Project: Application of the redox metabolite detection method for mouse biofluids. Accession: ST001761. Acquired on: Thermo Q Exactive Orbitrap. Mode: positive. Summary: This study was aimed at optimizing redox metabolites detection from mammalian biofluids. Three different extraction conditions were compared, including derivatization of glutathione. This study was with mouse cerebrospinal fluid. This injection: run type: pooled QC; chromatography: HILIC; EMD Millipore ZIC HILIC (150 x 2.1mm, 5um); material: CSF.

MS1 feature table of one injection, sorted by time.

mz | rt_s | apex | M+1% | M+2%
796.736 | 270 | 4.3e4 | - | -
839.913 | 270 | 4.2e4 | - | -
808.737 | 270 | 3.9e4 | - | -
352.989 | 270 | 3.8e4 | - | -
417.376 | 270 | 3.5e4 | - | -
193.002 | 270 | 3.0e4 | - | -
127.050 | 270 | 2.8e4 | - | -
483.408 | 270 | 2.5e4 | - | -
180.159 | 270 | 2.3e4 | - | -
186.076 | 272 | 3.9e4 | - | -
173.119 | 272 | 3.5e4 | - | -
191.066 | 273 | 6.2e4 | - | -
109.101 | 273 | 3.0e4 | - | -
333.300 | 273 | 3.0e4 | - | -
426.209 | 275 | 5.3e4 | - | -
173.092 | 275 | 4.9e4 | - | -
614.482 | 275 | 4.7e4 | - | -
854.885 | 275 | 3.6e4 | - | -
205.137 | 275 | 3.5e4 | - | -
126.066 | 275 | 3.4e4 | - | -
191.128 | 275 | 3.0e4 | - | -
227.175 | 275 | 2.9e4 | - | -
311.037 | 275 | 2.9e4 | - | -
252.159 | 275 | 2.9e4 | - | -
279.180 | 275 | 2.8e4 | - | -
221.138 | 275 | 2.7e4 | - | -
143.118 | 275 | 2.6e4 | - | -
630.049 | 276 | 7.4e4 | - | -
849.771 | 276 | 4.0e4 | - | -
247.227 | 276 | 3.7e4 | - | -
489.360 | 276 | 3.6e4 | - | -
810.752 | 276 | 3.6e4 | - | -
167.045 | 276 | 3.5e4 | - | -
168.138 | 276 | 3.0e4 | - | -
760.218 | 276 | 2.9e4 | - | -
158.190 | 276 | 2.8e4 | - | -
314.146 | 276 | 2.2e4 | - | -
878.814 | 277 | 8.3e4 | - | -
853.890 | 277 | 4.1e4 | - | -
319.284 | 277 | 2.6e4 | - | -
740.675 | 277 | 2.5e4 | - | -
141.113 | 279 | 1.2e5 | - | -
422.337 | 279 | 4.1e4 | - | -
444.404 | 279 | 3.9e4 | - | -
305.303 | 279 | 3.8e4 | - | -
275.258 | 279 | 3.4e4 | - | -
122.096 | 279 | 3.1e4 | - | -
466.907 | 280 | 5.8e4 | - | -
932.860 | 280 | 5.4e4 | - | -
182.165 | 280 | 3.1e4 | - | -
192.087 | 282 | 7.9e4 | - | -
166.072 | 282 | 5.7e4 | - | -
355.284 | 282 | 4.5e4 | - | -
400.254 | 282 | 4.0e4 | - | -
115.087 | 282 | 3.2e4 | - | -
461.272 | 282 | 2.9e4 | - | -
345.087 | 282 | 2.5e4 | - | -
482.272 | 282 | 2.4e4 | - | -
905.835 | 283 | 8.4e4 | - | -
431.384 | 283 | 7.2e4 | - | -
123.092 | 283 | 5.8e4 | - | -
546.464 | 283 | 5.3e4 | - | -
520.436 | 283 | 5.2e4 | - | -
838.782 | 283 | 3.9e4 | - | -
208.191 | 283 | 3.7e4 | - | -
218.139 | 283 | 3.4e4 | - | -
183.149 | 283 | 3.0e4 | - | -
449.293 | 283 | 2.9e4 | - | -
312.228 | 283 | 2.9e4 | - | -
821.741 | 283 | 2.7e4 | - | -
768.705 | 283 | 2.6e4 | - | -
880.826 | 283 | 2.4e4 | - | -
853.801 | 283 | 2.2e4 | - | -
116.070 | 283 | 2.2e4 | - | -
129.066 | 285 | 8.9e4 | - | -
239.128 | 285 | 3.3e4 | - | -
752.513 | 285 | 3.0e4 | - | -
115.070 | 286 | 1.1e5 | - | -
154.086 | 286 | 2.7e4 | - | -
439.382 | 286 | 2.6e4 | - | -
384.253 | 286 | 2.2e4 | - | -
242.222 | 288 | 6.2e4 | - | -
144.066 | 288 | 2.9e4 | - | -
150.128 | 288 | 2.8e4 | - | -
804.942 | 289 | 5.5e4 | - | -
118.065 | 289 | 3.3e4 | - | -
291.253 | 289 | 3.2e4 | - | -
185.117 | 289 | 3.0e4 | - | -
251.070 | 289 | 2.7e4 | - | -
600.520 | 291 | 8.8e4 | - | -
431.093 | 291 | 8.3e4 | - | -
931.851 | 291 | 7.3e4 | - | -
242.066 | 291 | 7.1e4 | - | -
173.165 | 291 | 6.7e4 | - | -
141.066 | 291 | 6.5e4 | - | -
452.394 | 291 | 4.2e4 | - | -
453.075 | 291 | 3.0e4 | - | -
181.053 | 291 | 2.9e4 | - | -
111.055 | 291 | 2.9e4 | - | -
98.984 | 294 | 6.8e4 | - | -
111.081 | 294 | 5.9e4 | - | -
823.756 | 294 | 4.0e4 | - | -
158.090 | 294 | 2.5e4 | - | -
193.083 | 295 | 1.0e5 | - | -
140.079 | 295 | 3.7e4 | - | -
200.201 | 295 | 3.1e4 | - | -
933.863 | 295 | 2.7e4 | - | -
91.054 | 295 | 2.5e4 | - | -
189.123 | 295 | 2.2e4 | - | -
150.076 | 297 | 9.7e4 | - | -
282.118 | 297 | 4.9e4 | - | -
279.180 | 297 | 2.8e4 | - | -
101.107 | 297 | 2.5e4 | - | -
126.103 | 298 | 3.8e4 | - | -
573.491 | 300 | 1.1e5 | - | -
400.305 | 300 | 4.6e4 | - | -
852.798 | 300 | 4.3e4 | - | -
496.421 | 300 | 2.9e4 | - | -
154.097 | 300 | 2.9e4 | - | -
355.284 | 300 | 2.8e4 | - | -
301.139 | 301 | 6.1e4 | - | -
928.831 | 301 | 4.2e4 | - | -
278.269 | 301 | 3.9e4 | - | -
157.061 | 301 | 3.8e4 | - | -
138.103 | 301 | 3.2e4 | - | -
99.055 | 301 | 3.0e4 | - | -
131.118 | 301 | 2.6e4 | - | -
102.055 | 301 | 2.5e4 | - | -
417.376 | 301 | 2.2e4 | - | -
415.211 | 303 | 7.4e4 | - | -
229.154 | 303 | 6.3e4 | - | -
488.300 | 303 | 6.0e4 | - | -
708.487 | 303 | 5.9e4 | - | -
378.357 | 303 | 4.7e4 | - | -
285.200 | 303 | 4.6e4 | - | -
601.523 | 303 | 3.8e4 | - | -
654.566 | 303 | 3.6e4 | - | -
196.126 | 303 | 3.5e4 | - | -
410.186 | 303 | 3.4e4 | - | -
214.253 | 303 | 3.3e4 | - | -
240.180 | 303 | 3.2e4 | - | -
168.138 | 303 | 3.1e4 | - | -
752.513 | 303 | 2.8e4 | - | -
177.113 | 303 | 2.7e4 | - | -
453.054 | 303 | 2.7e4 | - | -
116.016 | 303 | 2.2e4 | - | -
139.087 | 303 | 2.1e4 | - | -
185.056 | 304 | 4.2e4 | - | -
103.956 | 304 | 3.1e4 | - | -
376.060 | 304 | 2.9e4 | - | -
250.051 | 304 | 2.8e4 | - | -
122.060 | 304 | 2.7e4 | - | -
74.060 | 304 | 2.5e4 | - | -
293.174 | 304 | 2.4e4 | - | -
223.064 | 304 | 2.2e4 | - | -
227.102 | 304 | 2.1e4 | - | -
858.896 | 306 | 7.8e4 | - | -
906.843 | 306 | 5.3e4 | - | -
147.076 | 306 | 2.6e4 | - | -
574.494 | 306 | 2.4e4 | - | -
286.117 | 306 | 2.4e4 | - | -
231.097 | 307 | 9.4e4 | - | -
901.803 | 307 | 3.5e4 | - | -
665.465 | 307 | 3.2e4 | - | -
203.103 | 307 | 2.8e4 | - | -
113.964 | 307 | 2.6e4 | - | -
127.112 | 307 | 2.5e4 | - | -
408.971 | 309 | 5.9e4 | - | -
312.228 | 309 | 4.2e4 | - | -
306.300 | 309 | 3.8e4 | - | -
144.175 | 309 | 3.7e4 | - | -
657.585 | 309 | 3.3e4 | - | -
300.201 | 309 | 2.8e4 | - | -
158.190 | 309 | 2.6e4 | - | -
273.119 | 310 | 8.5e4 | - | -
684.612 | 310 | 5.4e4 | - | -
286.186 | 310 | 4.4e4 | - | -
198.112 | 310 | 3.6e4 | - | -
422.384 | 310 | 3.4e4 | - | -
317.149 | 310 | 3.0e4 | - | -
217.107 | 310 | 2.8e4 | - | -
374.106 | 310 | 2.8e4 | - | -
156.102 | 310 | 2.4e4 | - | -
629.553 | 310 | 2.3e4 | - | -
364.136 | 312 | 4.9e4 | - | -
270.315 | 312 | 3.6e4 | - | -
185.117 | 312 | 3.5e4 | - | -
140.118 | 312 | 3.2e4 | - | -
173.119 | 312 | 3.0e4 | - | -
212.149 | 312 | 2.8e4 | - | -
535.265 | 312 | 2.8e4 | - | -
333.300 | 312 | 2.4e4 | - | -
329.159 | 313 | 2.4e4 | - | -
159.028 | 315 | 6.7e4 | - | -
493.408 | 315 | 4.5e4 | - | -
165.113 | 315 | 3.7e4 | - | -
600.468 | 315 | 3.1e4 | - | -
837.771 | 315 | 3.1e4 | - | -
138.043 | 315 | 2.9e4 | - | -
444.404 | 315 | 2.9e4 | - | -
